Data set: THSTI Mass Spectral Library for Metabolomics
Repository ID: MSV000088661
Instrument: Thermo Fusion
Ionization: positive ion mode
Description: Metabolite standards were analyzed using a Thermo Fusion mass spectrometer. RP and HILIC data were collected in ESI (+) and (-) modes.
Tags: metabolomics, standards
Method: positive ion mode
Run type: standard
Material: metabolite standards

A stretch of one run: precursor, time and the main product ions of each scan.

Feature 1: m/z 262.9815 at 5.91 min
[104.9923,1.00]
[180.9778,0.27]
[98.9189,0.20]
[198.9877,0.11]
[144.9272,0.10]
[253.8652,0.07]
[231.8703,0.06]
[61.9991,0.06]
[62.9161,0.06]

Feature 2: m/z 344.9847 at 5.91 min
[104.9922,1.00]
[262.9805,0.65]
[144.9274,0.11]
[98.9186,0.07]
[128.9531,0.06]
[81.0333,0.05]
[279.0632,0.03]

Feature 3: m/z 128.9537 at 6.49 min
[84.0808,1.00]
[128.9533,0.46]
[87.0550,0.20]
[72.0678,0.07]

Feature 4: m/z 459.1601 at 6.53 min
[249.0605,1.00]
[233.0866,0.23]
[459.1574,0.21]
[128.9532,0.08]
[144.9267,0.04]
[255.0708,0.03]
[102.9611,0.03]
[139.9714,0.03]
[55.0271,0.03]

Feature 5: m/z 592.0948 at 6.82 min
[136.0615,1.00]
[430.0397,0.25]
[137.0648,0.13]
[428.0352,0.10]
[429.0388,0.09]
[348.0692,0.08]
[144.9269,0.07]
[160.9006,0.07]
[137.0587,0.07]
[350.0744,0.07]
[430.3683,0.05]
[74.0698,0.04]
[50.9021,0.04]
[338.9409,0.04]
[138.0621,0.04]
[61.8873,0.04]
[53.0020,0.04]
[62.9040,0.04]

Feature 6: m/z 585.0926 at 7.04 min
[97.0283,1.00]
[98.0317,0.43]
[406.0114,0.22]
[405.0083,0.15]
[274.9701,0.07]
[292.9816,0.04]
[176.9943,0.03]
[307.0316,0.03]
[308.0357,0.03]

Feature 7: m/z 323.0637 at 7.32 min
[81.0335,1.00]
[144.9271,0.11]
[127.0495,0.06]
[155.9839,0.06]
[246.1772,0.06]
[221.2102,0.06]
[243.2084,0.06]
[53.0166,0.05]
[78.0852,0.05]
[175.8141,0.05]
[53.0028,0.05]
[53.9170,0.04]

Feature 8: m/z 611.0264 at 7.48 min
[448.9725,1.00]
[222.9136,0.25]
[124.9372,0.17]
[142.9478,0.14]
[160.9008,0.09]
[350.9957,0.09]
[307.9905,0.08]
[144.9269,0.07]
[384.1373,0.06]
[184.1932,0.06]
[553.1208,0.06]
[602.9631,0.05]
[291.0706,0.05]
[128.9819,0.05]
[248.1211,0.05]
[433.4092,0.05]
[144.0757,0.05]
[192.8930,0.05]

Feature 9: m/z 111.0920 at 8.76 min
[111.0916,1.00]
[70.0649,0.22]

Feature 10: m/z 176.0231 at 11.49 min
[118.0860,1.00]
[165.9422,0.06]
[85.9719,0.06]
[152.8299,0.06]
[63.9424,0.06]

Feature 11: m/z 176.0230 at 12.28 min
[118.0860,1.00]
[98.9750,0.09]
[85.9796,0.06]
[106.0670,0.06]
[87.9928,0.05]

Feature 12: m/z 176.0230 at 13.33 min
[118.0861,1.00]
[98.9752,0.07]
[60.9113,0.06]
[75.0443,0.05]

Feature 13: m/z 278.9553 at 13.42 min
[149.0230,1.00]
[173.4730,0.12]
[173.4810,0.12]
[87.3235,0.07]
[66.0262,0.06]
[51.5965,0.06]
[59.6821,0.06]
[62.4854,0.06]
[245.2511,0.06]
[64.3464,0.05]

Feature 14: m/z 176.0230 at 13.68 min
[118.0860,1.00]
[173.4726,0.15]
[98.9750,0.13]
[173.4814,0.10]
[52.5861,0.06]
[127.8158,0.06]
[66.2110,0.06]
[67.3471,0.06]
[54.0494,0.06]
[65.5660,0.06]
[120.4529,0.06]
[71.3270,0.05]
[50.2862,0.05]

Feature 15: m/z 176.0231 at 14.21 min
[118.0861,1.00]
[98.9751,0.26]
[116.9856,0.15]
[111.0178,0.07]
[134.9956,0.06]
[159.0263,0.06]
[144.9691,0.06]
[134.8644,0.06]

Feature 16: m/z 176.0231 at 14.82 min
[118.0861,1.00]
[98.9753,0.45]
[116.9856,0.25]
[64.0135,0.07]
[137.8970,0.06]
[130.0804,0.06]
[63.9726,0.05]

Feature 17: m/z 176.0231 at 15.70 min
[118.0861,1.00]
[98.9752,0.45]
[116.9857,0.24]
[131.0437,0.07]
[75.0673,0.06]
[90.9391,0.06]
[70.9052,0.05]
[155.1199,0.05]
[55.0521,0.05]
[79.0731,0.05]

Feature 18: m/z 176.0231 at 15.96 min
[118.0861,1.00]
[98.9753,0.47]
[116.9856,0.22]
[134.9961,0.13]
[137.9965,0.07]
[61.0726,0.06]
